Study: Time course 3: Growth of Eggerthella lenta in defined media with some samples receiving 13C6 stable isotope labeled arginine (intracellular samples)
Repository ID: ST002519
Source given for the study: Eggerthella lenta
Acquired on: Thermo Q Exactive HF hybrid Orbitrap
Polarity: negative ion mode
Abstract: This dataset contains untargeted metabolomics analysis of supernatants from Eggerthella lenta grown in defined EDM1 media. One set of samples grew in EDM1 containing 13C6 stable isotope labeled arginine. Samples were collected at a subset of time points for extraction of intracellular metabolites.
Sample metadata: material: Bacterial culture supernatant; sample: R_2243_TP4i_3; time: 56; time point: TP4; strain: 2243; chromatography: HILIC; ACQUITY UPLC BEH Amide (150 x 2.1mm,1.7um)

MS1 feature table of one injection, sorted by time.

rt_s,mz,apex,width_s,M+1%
493,262.9735,5.7e4,8,-
493,201.9733,5.5e4,5,-
493,190.8885,3.8e4,7,-
493,362.8758,3.8e4,7,-
493,198.9792,3.7e4,6,-
493,326.9667,3.0e4,7,-
493,305.9976,3.0e4,6,-
493,288.9366,2.7e4,4,-
493,221.9029,2.7e4,11,-
493,88.0041,2.5e4,52,-
493,335.0391,2.3e4,5,-
493,212.9736,2.1e4,3,-
493,113.9414,2.1e4,6,-
493,98.9491,2.1e4,42,-
493,389.0056,2.1e4,3,-
493,186.0335,1.9e4,6,-
493,271.0162,1.9e4,6,-
493,245.9480,1.6e4,3,-
493,158.9391,1.6e4,9,-
493,114.9494,1.6e4,5,-
493,274.9979,1.3e4,6,-
493,391.8712,1.3e4,5,-
493,204.0266,1.2e4,5,-
493,160.0615,1.2e4,8,-
494,248.9220,1.9e5,7,10
494,257.9690,8.2e4,8,-
494,61.9791,3.1e4,8,-
494,359.0162,2.9e4,6,-
494,296.9615,2.7e4,6,-
494,247.9903,2.4e4,3,-
494,182.0571,2.4e4,2,-
494,325.9565,2.1e4,9,-
494,354.0244,1.6e4,5,-
494,243.9973,1.5e4,8,-
494,145.9311,1.5e4,15,-
494,407.0221,1.5e4,7,-
494,339.0033,1.5e4,4,-
494,128.0088,1.3e4,12,-
494,394.9931,1.3e4,5,-
494,159.9470,1.3e4,6,-
494,315.9527,1.3e4,5,-
495,130.0510,1.5e5,14,-
495,299.9193,7.8e4,31,16
495,91.0070,2.8e4,4,-
495,331.9691,2.5e4,6,-
495,122.9755,1.8e4,11,-
495,117.0558,1.5e4,10,-
495,265.9817,1.5e4,8,-
495,463.0539,1.3e4,3,-
495,263.9815,3.6e4,7,-
495,312.9562,2.1e4,6,-
495,143.9156,1.9e4,26,-
495,128.0617,1.3e4,17,-
496,91.0197,5.0e4,4,-
496,159.0775,3.7e4,4,-
496,285.9634,3.5e4,9,-
496,61.9974,3.5e4,8,-
496,144.9566,2.5e4,7,-
496,113.0082,1.8e4,22,-
496,100.9369,1.7e4,4,-
496,142.9818,1.4e4,7,-
497,146.9987,2.0e4,5,-
497,174.8872,1.5e4,5,-
497,256.8466,1.4e4,20,-
498,316.9095,5.3e4,13,-
498,353.9510,2.4e4,5,-
498,237.8713,1.8e4,19,-
498,192.9115,1.7e4,17,-
498,233.1547,1.7e4,36,-
498,132.9002,1.5e4,16,-
498,257.8567,1.3e4,19,-
498,242.8730,1.3e4,15,-
498,390.0011,1.2e4,7,-
498,117.9287,1.8e5,19,-
498,115.8975,4.6e4,7,-
498,135.8948,3.1e4,15,-
498,189.9971,1.9e4,10,-
498,212.9109,1.5e4,8,-
498,196.9030,1.5e4,7,-
498,101.9809,1.4e4,12,-
498,123.0088,1.3e4,27,-
499,219.9552,5.8e4,4,-
499,61.9794,3.2e4,9,-
499,156.9472,2.6e4,3,-
499,260.9584,1.6e4,3,-
500,273.8913,7.0e4,17,-
500,241.0809,5.0e4,4,-
500,258.0710,3.7e4,3,-
500,309.0684,1.9e4,3,-
500,274.8911,1.9e4,13,-
500,131.0826,1.7e4,5,-
501,231.9934,3.0e4,7,-
501,240.8711,2.6e4,17,-
501,367.9067,1.7e4,18,-
501,147.9630,1.4e4,44,-
501,245.1145,4.8e4,3,-
501,224.9087,1.9e4,17,-
501,116.9967,1.3e4,10,-
501,212.1299,1.3e4,9,-
502,96.9697,1.5e5,7,-
